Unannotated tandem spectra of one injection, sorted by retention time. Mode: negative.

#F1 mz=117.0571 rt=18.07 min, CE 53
99.9273 999, 73.0297 507, 53.9419 363

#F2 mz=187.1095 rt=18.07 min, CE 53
172.1026 799, 161.1730 847, 115.0220 999, 106.9601 894, 59.9954 726, 52.9739 805

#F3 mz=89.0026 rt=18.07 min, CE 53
87.0095 810, 72.9933 180, 71.0140 999

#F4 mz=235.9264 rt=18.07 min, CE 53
233.0769 999, 181.8610 791, 126.9534 907, 111.7714 841, 109.7561 831, 82.7078 794, 78.1153 837, 74.4799 733, 73.4265 820, 66.6365 759, 54.4363 700, 53.7537 697

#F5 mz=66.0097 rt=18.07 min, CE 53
66.0098 999, 59.8564 87, 59.2583 86, 58.4846 95, 54.5642 76, 50.0768 80

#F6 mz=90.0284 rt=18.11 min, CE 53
90.0285 999, 83.0498 65, 57.0678 48, 54.9306 55

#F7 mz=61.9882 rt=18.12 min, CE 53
61.9884 999

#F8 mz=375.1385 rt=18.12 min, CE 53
362.2633 910, 350.3938 877, 336.4171 999, 270.7596 916, 265.2374 999, 110.9479 821, 50.0348 821

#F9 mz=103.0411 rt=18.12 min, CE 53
91.9769 999, 87.3075 653, 63.3994 652, 56.9857 585

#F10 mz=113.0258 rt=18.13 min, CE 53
79.5055 154, 68.9958 999, 66.1465 119, 60.4307 126, 56.8020 118, 52.8459 122

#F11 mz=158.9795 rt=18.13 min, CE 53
105.3004 678, 102.9900 999, 88.3932 691, 83.7871 522

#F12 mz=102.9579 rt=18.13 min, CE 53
73.0297 519, 72.0671 339, 59.0135 999, 57.0344 575

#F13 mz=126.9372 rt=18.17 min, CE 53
121.1287 337, 112.1107 380, 82.9469 999, 73.0967 298, 63.8880 295

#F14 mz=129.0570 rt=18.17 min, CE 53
129.0567 811, 109.0184 590, 100.3371 657, 86.4184 564, 84.9437 999, 61.5886 542, 50.4109 524

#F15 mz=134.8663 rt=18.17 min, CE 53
134.8666 999, 108.7199 97, 81.4511 86, 81.2424 85, 77.2694 91, 75.0090 124, 72.4607 91, 69.8413 92, 69.7470 102, 69.4349 88, 62.5338 86, 59.3474 98, 53.1517 84

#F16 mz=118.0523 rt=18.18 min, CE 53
97.8703 569, 79.9049 556, 74.0251 999, 66.9549 574, 65.9586 624

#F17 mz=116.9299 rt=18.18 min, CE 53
116.9301 958, 99.9269 999, 73.0297 882, 71.0259 426

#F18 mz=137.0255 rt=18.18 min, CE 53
93.0356 999, 64.0098 184, 53.0506 139

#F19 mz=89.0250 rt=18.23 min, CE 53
89.0251 999, 87.0093 23, 71.0139 26

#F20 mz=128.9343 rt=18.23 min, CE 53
122.4132 259, 93.3216 233, 88.9011 244, 84.9438 999

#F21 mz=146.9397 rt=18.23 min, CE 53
103.9966 45, 102.9500 45, 89.0254 62, 87.9258 65, 71.9115 36, 66.9769 36, 61.9883 999

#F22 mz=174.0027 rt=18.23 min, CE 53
146.6711 58, 120.9877 70, 66.0396 61, 61.9883 999, 61.2620 59, 56.8248 55

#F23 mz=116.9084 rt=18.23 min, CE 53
105.8997 363, 99.9269 999, 73.0298 533, 71.0503 451, 51.0207 296

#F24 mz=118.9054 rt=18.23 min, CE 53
91.9742 985, 74.0621 825, 59.0135 999, 53.2841 849, 52.2862 824

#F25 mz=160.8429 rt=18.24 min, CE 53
160.8438 999, 110.0861 359, 100.0895 333, 73.0296 920, 59.0138 525

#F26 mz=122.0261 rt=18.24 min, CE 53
122.0261 999, 112.0321 409, 94.0305 898, 79.1114 349, 65.9420 383, 61.9883 599

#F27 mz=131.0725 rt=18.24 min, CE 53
85.0661 999, 63.1448 469, 59.7640 497

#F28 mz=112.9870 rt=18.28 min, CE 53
74.9443 113, 68.9959 999, 61.0297 106, 52.8954 114

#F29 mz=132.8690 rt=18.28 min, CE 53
132.8691 999, 117.9606 115, 52.9675 94

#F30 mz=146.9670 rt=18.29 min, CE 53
130.0800 39, 97.0870 36, 89.0255 38, 78.1008 42, 61.9883 999

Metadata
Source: Rattus norvegicus
Mass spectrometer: Thermo Q Exactive Orbitrap
Time: 3 weeks treatment
Material: serum
Health: control (group housed)
Treatment: fluoxetine
Dose: 15 mg/kg/day
Run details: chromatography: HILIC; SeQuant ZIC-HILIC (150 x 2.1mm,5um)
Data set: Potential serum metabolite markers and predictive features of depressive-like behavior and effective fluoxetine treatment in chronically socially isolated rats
